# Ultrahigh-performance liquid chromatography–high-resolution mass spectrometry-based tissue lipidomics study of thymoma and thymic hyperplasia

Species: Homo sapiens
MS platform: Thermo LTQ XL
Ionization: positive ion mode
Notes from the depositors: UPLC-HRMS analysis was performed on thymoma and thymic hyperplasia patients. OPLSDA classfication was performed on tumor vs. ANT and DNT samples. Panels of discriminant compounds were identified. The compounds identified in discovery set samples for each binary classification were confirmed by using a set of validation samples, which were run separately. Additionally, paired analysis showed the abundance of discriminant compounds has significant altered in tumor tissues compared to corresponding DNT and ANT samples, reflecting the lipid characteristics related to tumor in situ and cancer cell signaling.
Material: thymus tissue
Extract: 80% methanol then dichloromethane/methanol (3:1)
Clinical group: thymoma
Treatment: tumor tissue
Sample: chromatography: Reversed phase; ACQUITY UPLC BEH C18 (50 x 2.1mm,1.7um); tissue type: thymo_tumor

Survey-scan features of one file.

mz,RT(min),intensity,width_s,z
365.157,0.52,5.4e5,5,1
321.131,0.52,4.6e5,5,1
185.960,0.52,2.9e5,6,-
409.183,0.52,2.6e5,6,1
277.105,0.52,2.4e5,5,-
453.208,0.52,1.5e5,6,1
104.107,0.53,4.9e7,4,1
116.070,0.53,3.0e6,9,-
132.077,0.53,1.8e6,9,-
203.151,0.53,1.4e6,7,1
166.086,0.53,1.2e6,9,1
112.895,0.53,6.3e5,7,-
170.033,0.53,5.0e5,6,-
150.058,0.53,4.4e5,9,-
201.934,0.53,4.2e5,6,-
106.950,0.53,3.0e5,6,-
307.044,0.53,1.4e5,6,-
118.086,0.55,2.3e6,8,1
122.924,0.55,1.3e6,3,-
200.069,0.55,1.0e6,5,1
120.065,0.55,3.1e5,11,-
190.912,0.55,2.1e5,5,-
114.892,0.55,1.5e5,6,-
132.102,0.56,5.7e6,8,1
290.212,0.56,3.7e5,6,1
123.055,0.56,3.2e5,7,-
490.279,0.56,2.2e5,5,1
206.886,0.56,1.9e5,5,-
223.972,0.56,1.9e5,7,-
124.922,0.56,1.3e5,7,-
133.061,0.58,1.7e5,11,-
130.050,0.58,1.2e5,10,-
518.312,0.59,3.5e6,7,1
425.137,0.59,3.3e6,7,1
106.049,0.59,1.2e5,10,-
132.102,0.61,3.3e6,4,-
148.060,0.61,2.5e6,15,-
404.207,0.61,8.2e5,6,1
839.341,0.61,5.4e5,4,1
287.244,0.61,2.6e5,13,1
246.243,0.61,1.3e5,7,-
453.168,0.62,1.3e7,8,1
867.375,0.62,2.0e6,5,1
356.256,0.62,5.2e5,5,1
104.107,0.63,1.5e7,5,-
432.239,0.63,5.8e6,8,1
415.212,0.63,9.8e5,7,1
362.327,0.63,5.4e5,6,1
274.275,0.65,2.8e7,8,1
318.301,0.65,4.6e6,8,1
230.248,0.66,1.6e6,8,1
147.113,0.66,4.9e5,24,-
102.127,0.66,2.5e5,6,-
188.176,0.68,6.1e5,16,1
186.222,0.68,4.5e5,8,1
134.045,0.68,3.7e5,21,-
460.269,0.68,3.6e5,8,-
290.269,0.69,1.9e5,7,1
288.290,0.69,1.6e5,6,1
301.178,0.71,2.0e5,5,1
260.168,0.71,1.9e5,6,1
189.160,0.71,1.4e5,8,-
346.332,0.72,7.4e5,6,1
272.259,0.72,3.1e5,6,1
280.248,0.72,2.9e5,6,1
302.306,0.74,2.6e6,6,1
534.391,0.74,1.5e5,6,2
148.060,0.75,1.5e6,13,-
490.366,0.75,2.9e5,5,2
512.379,0.75,2.1e5,5,2
336.230,0.75,1.4e5,7,1
334.214,0.75,1.4e5,5,1
317.115,0.75,1.3e5,5,1
175.119,0.77,4.1e5,25,1
468.353,0.77,2.6e5,5,2
279.159,0.77,2.1e5,6,1
446.340,0.77,2.0e5,5,-
296.259,0.77,1.9e5,5,-
465.261,0.77,1.7e5,5,1
421.235,0.77,1.6e5,5,1
786.592,0.77,1.4e5,6,1
422.303,0.78,6.3e5,15,1
400.306,0.78,5.9e5,5,1
444.332,0.78,4.5e5,5,1
488.358,0.78,2.0e5,5,1
742.566,0.78,1.4e5,6,1
544.340,0.80,9.8e5,6,1
636.461,0.80,4.7e5,5,2
356.280,0.80,3.5e5,5,1
658.473,0.80,2.3e5,5,2
416.337,0.80,1.8e5,5,1
698.540,0.80,1.3e5,5,1
584.436,0.80,1.2e5,6,2
592.435,0.81,1.0e6,6,2
614.448,0.81,6.5e5,5,2
502.293,0.81,5.0e5,5,1
288.200,0.81,3.0e5,6,1
540.411,0.81,2.9e5,5,2
562.423,0.81,2.3e5,5,2
308.280,0.81,2.3e5,6,-
580.885,0.81,1.3e5,5,2
298.274,0.81,1.2e5,8,1
548.408,0.83,1.6e6,6,2
570.421,0.83,1.3e6,5,2
520.340,0.83,9.4e5,6,1
374.363,0.83,4.0e5,6,1
518.397,0.83,3.9e5,5,2
496.384,0.83,3.1e5,5,2
558.872,0.83,1.9e5,4,1
536.859,0.83,1.8e5,5,2
526.395,0.84,1.6e6,6,2
504.382,0.84,1.5e6,6,2
300.290,0.84,1.5e6,7,1
330.337,0.84,1.4e6,6,1
474.371,0.84,2.0e5,5,2
514.846,0.84,1.4e5,5,2
990.728,0.84,1.3e5,6,1
482.369,0.86,1.3e6,6,2
546.355,0.86,2.2e5,5,1
946.703,0.86,2.2e5,6,1
400.378,0.86,1.8e5,5,1
452.358,0.86,1.7e5,5,2
400.343,0.87,9.9e5,6,1
460.356,0.87,9.2e5,6,2
356.353,0.87,9.1e5,6,1
858.652,0.87,5.4e5,5,1
902.677,0.87,4.1e5,5,1
156.077,0.87,3.8e5,28,-
814.626,0.89,6.3e5,5,1
438.343,0.89,4.8e5,6,2
754.602,0.89,1.3e5,6,1
770.600,0.90,6.6e5,5,1
468.389,0.90,1.9e5,6,1
710.576,0.90,1.2e5,6,1
444.368,0.92,6.7e5,5,1
726.573,0.92,4.3e5,5,1
102.127,0.92,4.1e5,16,-
424.363,0.92,3.5e5,6,1
534.295,0.92,2.3e5,4,1
121.122,0.92,1.9e5,29,-
496.340,0.93,1.2e7,7,1
522.355,0.93,2.8e6,6,1
380.337,0.93,5.7e5,6,1
682.546,0.93,3.5e5,6,1
429.405,0.93,2.4e5,18,1
454.293,0.95,6.6e5,6,1
638.520,0.95,1.9e5,6,1
526.430,0.95,1.3e5,6,1
148.060,0.96,6.1e5,4,-
336.311,0.96,5.3e5,6,1
482.405,0.96,1.8e5,6,1
548.371,0.96,1.3e5,6,1
316.231,0.96,1.2e5,6,1
480.309,0.98,4.6e5,6,1
102.127,0.99,3.6e5,6,-
438.378,0.99,2.1e5,8,1
559.520,1.01,6.0e5,7,1
358.368,1.01,4.8e5,7,1
601.335,1.01,4.2e5,6,1
618.361,1.01,3.7e5,6,1
583.324,1.01,3.4e5,6,1
426.358,1.01,1.8e5,6,1
280.264,1.03,1.3e6,8,1
394.353,1.03,2.3e5,8,1
297.290,1.03,1.8e5,7,1
438.298,1.04,1.3e6,7,1
526.314,1.04,3.5e5,7,1
482.360,1.04,2.4e5,7,1
408.294,1.06,1.9e6,8,1
132.102,1.06,3.0e5,6,-
508.376,1.06,2.0e5,7,1
354.337,1.06,1.3e5,7,1
428.374,1.07,1.7e6,8,1
350.327,1.07,2.6e5,7,1
454.389,1.07,2.6e5,7,1
464.313,1.07,1.3e5,6,1
148.060,1.10,4.7e5,12,-
102.127,1.12,3.8e5,8,-
480.404,1.12,1.6e5,7,1
256.264,1.14,3.0e5,8,1
537.535,1.15,4.3e5,6,1
228.196,1.15,1.2e5,13,-
524.371,1.17,6.6e6,9,1
330.246,1.17,1.3e5,10,1
550.386,1.18,1.2e5,7,1
563.551,1.20,4.0e6,9,1
282.280,1.20,3.5e6,12,1
299.306,1.20,4.9e5,12,1
304.261,1.21,1.9e5,8,1
189.102,1.21,1.9e5,7,1
482.324,1.23,4.9e6,9,1
963.641,1.23,1.5e5,7,1
344.262,1.24,1.8e6,7,1
406.329,1.26,2.7e5,16,1
370.278,1.27,6.3e5,7,1
132.102,1.29,2.4e5,6,1
121.122,1.29,1.4e5,41,-
102.127,1.31,3.0e5,5,-
102.127,1.35,3.5e5,4,-
558.437,1.39,6.6e5,8,1
